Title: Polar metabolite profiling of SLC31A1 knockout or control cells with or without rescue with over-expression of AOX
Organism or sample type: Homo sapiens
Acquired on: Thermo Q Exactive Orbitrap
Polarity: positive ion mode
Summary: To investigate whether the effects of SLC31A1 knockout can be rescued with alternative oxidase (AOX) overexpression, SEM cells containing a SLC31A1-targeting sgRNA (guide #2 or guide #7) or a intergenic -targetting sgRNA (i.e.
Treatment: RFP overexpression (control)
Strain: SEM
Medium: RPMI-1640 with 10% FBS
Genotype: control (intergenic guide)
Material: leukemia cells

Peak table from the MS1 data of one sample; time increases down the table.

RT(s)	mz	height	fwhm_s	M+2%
481	364.096	1.2e5	22	-
481	283.049	1.1e5	6	-
481	393.049	1.1e5	9	-
481	503.050	9.7e4	6	-
481	285.013	9.3e4	7	-
481	287.044	9.0e4	10	-
481	79.229	9.0e4	6	-
481	79.451	6.7e4	6	-
482	336.052	3.3e5	9	-
482	566.133	3.3e5	18	-
482	342.043	2.2e5	10	-
482	160.060	2.1e5	34	-
482	366.114	2.0e5	12	-
482	177.043	1.9e5	9	-
482	194.118	1.6e5	123	-
482	206.066	1.5e5	65	-
482	227.103	1.3e5	27	-
482	721.051	1.3e5	9	-
482	146.045	1.3e5	34	-
482	359.107	1.2e5	46	-
482	391.052	1.1e5	9	-
482	442.058	1.1e5	7	-
482	199.072	1.1e5	37	-
482	582.127	1.0e5	30	-
482	245.113	9.5e4	33	-
482	450.046	8.4e4	6	-
482	158.045	7.6e4	28	-
482	378.101	7.2e4	30	-
482	181.061	7.0e4	18	-
482	383.092	7.0e4	12	-
482	231.050	6.0e4	9	-
482	181.038	5.9e4	6	-
482	79.029	4.8e4	64	-
484	315.079	3.6e5	18	-
484	190.071	3.0e5	30	-
484	215.055	2.0e5	31	-
484	193.047	2.0e5	21	-
484	214.032	1.8e5	22	-
484	602.156	1.7e5	21	-
484	208.082	1.7e5	33	-
484	233.066	1.6e5	28	-
484	482.094	1.6e5	13	-
484	246.061	1.5e5	56	-
484	301.053	1.4e5	30	-
484	305.097	1.3e5	75	-
484	168.077	1.2e5	34	-
484	405.112	1.2e5	24	-
484	304.113	1.2e5	31	-
484	287.076	1.2e5	16	-
484	399.087	9.9e4	22	-
484	264.089	9.5e4	28	-
484	498.109	9.0e4	15	-
484	194.085	9.0e4	96	-
484	176.055	9.0e4	25	-
484	158.081	8.6e4	55	-
484	544.151	8.3e4	15	-
484	157.050	7.7e4	31	-
484	410.072	7.6e4	12	-
484	127.050	7.6e4	37	-
484	442.118	7.5e4	27	-
484	96.044	7.2e4	139	-
484	271.043	6.6e4	10	-
484	470.113	5.8e4	12	-
485	258.080	3.2e5	33	-
485	454.118	3.1e5	72	-
485	258.061	2.5e5	36	-
485	291.052	2.4e5	16	-
485	218.066	2.3e5	28	-
485	260.076	2.3e5	56	-
485	307.065	2.0e5	60	-
485	407.081	1.8e5	30	-
485	192.121	1.8e5	19	-
485	209.077	1.6e5	28	-
485	168.011	1.4e5	12	-
485	264.071	1.3e5	19	-
485	572.143	9.4e4	22	-
485	242.066	9.3e4	48	-
485	351.009	8.7e4	7	-
485	186.040	7.7e4	15	-
485	140.034	7.6e4	24	-
485	194.102	7.1e4	48	-
485	261.072	6.9e4	23	-
485	200.017	6.8e4	7	-
485	338.071	6.2e4	9	-
485	320.108	5.8e4	43	-
487	232.043	2.5e5	19	-
487	142.050	2.3e5	30	-
487	308.078	1.9e5	13	-
487	147.029	1.8e5	12	-
487	185.045	1.7e5	33	-
487	362.107	1.6e5	46	-
487	303.068	1.5e5	21	-
487	358.054	9.4e4	25	-
487	290.055	8.9e4	9	-
487	129.018	8.3e4	9	-
487	355.063	7.6e4	17	-
487	364.067	6.7e4	12	-
488	167.034	1.5e5	28	-
488	304.065	1.5e5	25	-
488	124.039	1.4e5	60	-
488	313.033	1.3e5	16	-
488	170.045	9.9e4	30	-
488	331.064	8.1e4	24	-
488	284.097	6.8e4	34	-
488	317.085	6.4e4	24	-
488	598.123	6.2e4	10	-
490	263.087	3.2e5	19	-
490	239.066	3.1e5	52	-
490	216.087	2.4e5	24	-
490	380.117	1.8e5	49	-
490	273.058	1.4e5	24	-
490	333.080	1.3e5	24	-
490	291.081	9.8e4	42	-
490	387.089	9.4e4	58	-
490	353.098	6.0e4	12	-
490	263.095	4.9e4	15	-
490	340.122	4.5e4	6	-
491	146.081	1.5e5	40	-
491	516.119	1.1e5	17	-
491	352.123	1.0e5	42	-
491	232.101	9.2e4	84	-
491	139.039	7.8e4	52	-
491	152.071	7.0e4	51	-
491	322.095	5.3e4	28	-
493	302.097	3.6e5	15	-
493	162.076	2.3e5	59	-
493	203.056	1.3e5	17	-
493	361.075	1.1e5	21	-
493	379.133	9.7e4	39	-
493	234.077	9.5e4	25	-
493	319.124	8.9e4	15	-
493	123.989	8.3e4	17	-
493	429.062	6.3e4	18	-
493	182.045	5.6e4	12	-
493	286.113	4.2e4	9	-
494	141.999	3.5e5	17	-
494	332.075	3.0e5	11	-
494	238.092	2.7e5	21	-
494	106.086	2.0e5	29	-
494	148.097	1.1e5	36	-
494	401.068	9.6e4	48	-
494	279.090	7.2e4	40	-
494	317.047	7.2e4	20	-
494	354.102	6.0e4	24	-
494	386.128	5.8e4	14	-
494	141.018	5.4e4	20	-
494	127.039	4.9e4	12	-
496	347.057	3.1e5	21	-
496	366.138	1.6e5	63	-
496	297.068	6.5e4	9	-
496	170.118	4.6e4	11	-
497	247.140	1.5e5	17	-
497	314.084	8.4e4	15	-
497	346.112	7.9e4	24	-
497	363.031	5.5e4	11	-
497	434.096	4.3e4	21	-
499	178.071	2.9e5	39	-
499	205.082	6.3e4	21	-
499	222.117	5.1e4	20	-
500	231.047	1.7e5	9	-
500	288.069	1.3e5	15	-
500	628.130	8.8e4	21	-
500	228.050	7.1e4	15	-
500	186.059	6.4e4	12	-
500	294.118	6.0e4	18	-
500	491.101	5.0e4	11	-
500	199.060	4.4e4	12	-
502	584.144	1.5e5	17	-
502	349.123	8.7e4	40	-
502	143.045	8.4e4	43	-
502	267.090	7.2e4	29	-
502	372.091	5.9e4	14	-
503	398.128	1.7e5	58	-
503	512.160	1.6e5	13	-
503	197.056	1.2e5	15	-
503	225.048	1.0e5	12	-
503	431.057	8.5e4	18	-
503	205.118	7.4e4	8	-
503	331.001	5.7e4	12	-
503	84.064	5.2e4	30	-
503	275.124	4.5e4	6	-
505	196.073	2.4e5	24	-
505	274.092	2.1e5	21	-
505	328.103	1.3e5	12	-
505	161.092	6.6e4	13	-
505	395.106	5.4e4	18	-
505	416.139	4.7e4	7	-
506	88.112	2.0e5	18	-
506	412.144	7.7e4	10	-
506	161.165	6.4e4	25	-
506	343.043	5.8e4	12	-
506	455.121	5.0e4	24	-
508	78.067	3.0e5	10	-
508	310.113	2.8e5	13	-
508	333.059	1.7e5	10	-
508	556.148	1.2e5	18	-
508	293.010	9.7e4	12	-
508	595.113	9.3e4	22	-
508	124.073	8.6e4	12	-
508	530.172	8.3e4	15	-
